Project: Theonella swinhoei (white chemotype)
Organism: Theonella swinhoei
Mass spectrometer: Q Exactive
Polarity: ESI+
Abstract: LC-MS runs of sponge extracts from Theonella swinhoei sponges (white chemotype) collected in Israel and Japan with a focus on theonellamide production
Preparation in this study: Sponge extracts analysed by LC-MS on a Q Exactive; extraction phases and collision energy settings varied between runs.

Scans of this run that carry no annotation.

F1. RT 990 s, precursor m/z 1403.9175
peaks = [
    (495.3325, 5),
    (673.4679, 5),
    (691.4396, 7),
    (735.4733, 4),
    (1119.6877, 4),
    (1120.6766, 3),
    (1121.6993, 1),
    (1341.9073, 1),
    (1342.9297, 4),
    (1403.9185, 100)
]

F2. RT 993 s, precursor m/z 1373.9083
peaks = [
    (112.9030, 3),
    (429.1538, 3),
    (689.5252, 3),
    (824.6584, 4),
    (1373.9087, 100)
]

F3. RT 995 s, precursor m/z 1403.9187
peaks = [
    (495.3300, 5),
    (673.4701, 3),
    (691.4428, 12),
    (692.4513, 5),
    (736.4672, 4),
    (932.5852, 3),
    (979.1967, 3),
    (1342.9163, 8),
    (1343.9364, 7),
    (1403.9231, 100)
]

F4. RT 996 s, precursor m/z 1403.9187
peaks = [
    (495.3373, 32),
    (496.3408, 42),
    (674.4720, 39),
    (788.8908, 30),
    (853.5017, 33),
    (1119.6768, 46),
    (1183.7872, 36),
    (1191.6578, 34),
    (1342.9031, 100)
]

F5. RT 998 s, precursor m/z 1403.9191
peaks = [
    (495.3333, 4),
    (673.4669, 3),
    (691.4444, 4),
    (735.4750, 3),
    (736.4686, 1),
    (931.5891, 1),
    (1119.6879, 4),
    (1341.9189, 2),
    (1342.9294, 1),
    (1403.9181, 100)
]

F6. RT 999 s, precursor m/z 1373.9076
peaks = [
    (105.0814, 5),
    (114.1143, 6),
    (124.9148, 5),
    (180.8057, 6),
    (219.9428, 5),
    (317.2855, 6),
    (495.0638, 6),
    (753.6965, 6),
    (1091.5599, 5),
    (1373.9077, 100)
]

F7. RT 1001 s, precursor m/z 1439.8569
peaks = [
    (335.9847, 6),
    (559.9669, 6),
    (572.5806, 6),
    (691.4375, 7),
    (1062.2377, 6),
    (1323.8505, 22),
    (1342.8768, 8),
    (1421.8453, 7),
    (1422.8306, 8),
    (1439.8589, 100)
]

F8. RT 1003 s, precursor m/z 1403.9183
peaks = [
    (495.3307, 5),
    (673.4658, 5),
    (691.4407, 6),
    (735.4604, 5),
    (1119.6913, 4),
    (1120.6787, 3),
    (1341.9216, 4),
    (1342.9219, 3),
    (1343.9303, 1),
    (1403.9197, 100)
]

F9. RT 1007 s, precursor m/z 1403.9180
peaks = [
    (495.3269, 7),
    (673.4694, 6),
    (674.4613, 4),
    (691.4401, 9),
    (692.4485, 5),
    (735.4672, 6),
    (1119.6948, 4),
    (1120.6898, 5),
    (1342.9193, 6),
    (1403.9192, 100)
]

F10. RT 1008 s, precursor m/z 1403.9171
peaks = [
    (109.0930, 19),
    (495.3317, 100),
    (498.8485, 23),
    (673.4669, 26),
    (674.4734, 43),
    (692.4482, 28),
    (735.4642, 38),
    (736.4677, 29),
    (1342.9199, 39),
    (1343.9081, 32)
]

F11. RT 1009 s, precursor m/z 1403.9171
peaks = [
    (495.3310, 3),
    (673.4660, 3),
    (691.4410, 4),
    (692.4481, 1),
    (735.4658, 4),
    (1119.6838, 4),
    (1120.6864, 2),
    (1341.9110, 3),
    (1342.9220, 3),
    (1403.9189, 100)
]

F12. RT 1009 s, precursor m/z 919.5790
peaks = [
    (299.2577, 28),
    (311.2577, 54),
    (312.2600, 8),
    (313.2744, 100),
    (314.2787, 10),
    (325.2741, 98),
    (326.2772, 11),
    (404.8869, 6),
    (755.8417, 9),
    (911.0236, 6)
]
